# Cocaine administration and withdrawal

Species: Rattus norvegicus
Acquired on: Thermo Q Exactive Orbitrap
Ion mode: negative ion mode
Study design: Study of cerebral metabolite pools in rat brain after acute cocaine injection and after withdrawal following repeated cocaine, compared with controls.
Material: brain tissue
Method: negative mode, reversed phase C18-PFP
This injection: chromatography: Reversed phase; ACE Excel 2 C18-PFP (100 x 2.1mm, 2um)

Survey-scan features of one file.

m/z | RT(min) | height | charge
937.4 | 6.14 | 1.2e4 | -
879.4 | 6.14 | 1.1e4 | 1
772.3 | 6.14 | 1.1e4 | -
523.4 | 6.14 | 9.4e3 | -
973.6 | 6.14 | 9.0e3 | -
478.5 | 6.14 | 7.3e3 | -
767.7 | 6.14 | 6.8e3 | -
671.5 | 6.14 | 5.7e3 | -
856.4 | 6.15 | 2.2e4 | -
961.0 | 6.15 | 1.4e4 | -
730.6 | 6.15 | 1.1e4 | -
967.1 | 6.15 | 9.4e3 | -
203.1 | 6.15 | 7.3e3 | -
477.6 | 6.15 | 6.7e3 | -
842.9 | 6.15 | 5.7e3 | -
904.3 | 6.16 | 1.3e4 | -
784.6 | 6.16 | 9.1e3 | -
865.1 | 6.16 | 9.1e3 | -
923.2 | 6.16 | 8.4e3 | -
985.0 | 6.16 | 7.2e3 | -
400.7 | 6.16 | 6.5e3 | -
529.1 | 6.16 | 6.3e3 | -
801.8 | 6.16 | 6.2e3 | -
681.3 | 6.16 | 6.2e3 | -
745.7 | 6.16 | 5.7e3 | -
392.3 | 6.16 | 2.1e4 | -
910.1 | 6.16 | 1.5e4 | -
398.6 | 6.16 | 1.1e4 | -
921.4 | 6.16 | 8.7e3 | -
843.9 | 6.16 | 8.6e3 | -
945.8 | 6.16 | 8.5e3 | -
918.9 | 6.17 | 2.0e4 | -
844.9 | 6.17 | 1.6e4 | -
812.3 | 6.17 | 1.4e4 | -
818.7 | 6.17 | 1.4e4 | -
762.6 | 6.17 | 9.4e3 | -
609.4 | 6.17 | 6.4e3 | -
640.8 | 6.17 | 5.8e3 | -
864.2 | 6.18 | 2.9e4 | -
986.1 | 6.18 | 8.2e3 | -
896.0 | 6.18 | 2.9e4 | -
305.4 | 6.18 | 2.9e4 | 1
927.3 | 6.18 | 1.2e4 | -
820.6 | 6.18 | 1.2e4 | -
378.4 | 6.18 | 1.1e4 | -
943.9 | 6.18 | 1.1e4 | -
933.9 | 6.18 | 1.0e4 | -
904.9 | 6.18 | 1.0e4 | -
814.7 | 6.18 | 9.1e3 | 1
773.6 | 6.18 | 9.1e3 | -
308.4 | 6.18 | 6.7e3 | -
381.5 | 6.18 | 6.4e3 | -
731.8 | 6.18 | 6.2e3 | -
507.5 | 6.18 | 6.1e3 | -
313.3 | 6.18 | 5.8e3 | -
913.6 | 6.19 | 2.5e4 | -
724.6 | 6.19 | 1.8e4 | -
869.7 | 6.19 | 1.7e4 | -
940.5 | 6.19 | 1.6e4 | -
953.8 | 6.19 | 1.6e4 | -
980.6 | 6.19 | 1.3e4 | -
911.7 | 6.19 | 1.2e4 | -
89.0 | 6.19 | 1.2e4 | -
423.0 | 6.19 | 9.3e3 | -
881.1 | 6.19 | 8.7e3 | -
984.5 | 6.19 | 8.4e3 | -
610.4 | 6.19 | 7.7e3 | -
996.0 | 6.19 | 7.4e3 | -
989.0 | 6.19 | 7.2e3 | -
787.9 | 6.19 | 6.3e3 | -
369.4 | 6.19 | 6.2e3 | -
956.8 | 6.20 | 2.3e4 | -
899.3 | 6.20 | 1.5e4 | -
939.4 | 6.20 | 1.5e4 | -
964.6 | 6.20 | 1.4e4 | -
928.2 | 6.20 | 1.4e4 | -
184.1 | 6.20 | 1.1e4 | -
865.4 | 6.20 | 1.0e4 | -
640.0 | 6.20 | 9.0e3 | -
229.0 | 6.20 | 7.7e3 | -
394.1 | 6.20 | 7.5e3 | -
814.1 | 6.20 | 7.0e3 | -
732.7 | 6.20 | 5.8e3 | -
679.2 | 6.20 | 5.7e3 | -
915.0 | 6.21 | 2.4e4 | 1
955.9 | 6.21 | 1.6e4 | -
798.4 | 6.21 | 1.6e4 | -
819.6 | 6.21 | 1.3e4 | -
882.3 | 6.21 | 1.3e4 | -
322.3 | 6.21 | 1.0e4 | -
869.2 | 6.21 | 9.0e3 | -
796.8 | 6.21 | 8.8e3 | -
990.6 | 6.21 | 8.4e3 | -
960.8 | 6.21 | 8.2e3 | -
727.7 | 6.21 | 1.9e4 | -
910.5 | 6.21 | 1.8e4 | -
790.6 | 6.21 | 1.8e4 | -
914.2 | 6.21 | 1.8e4 | -
854.5 | 6.21 | 1.4e4 | -
441.4 | 6.21 | 1.4e4 | -
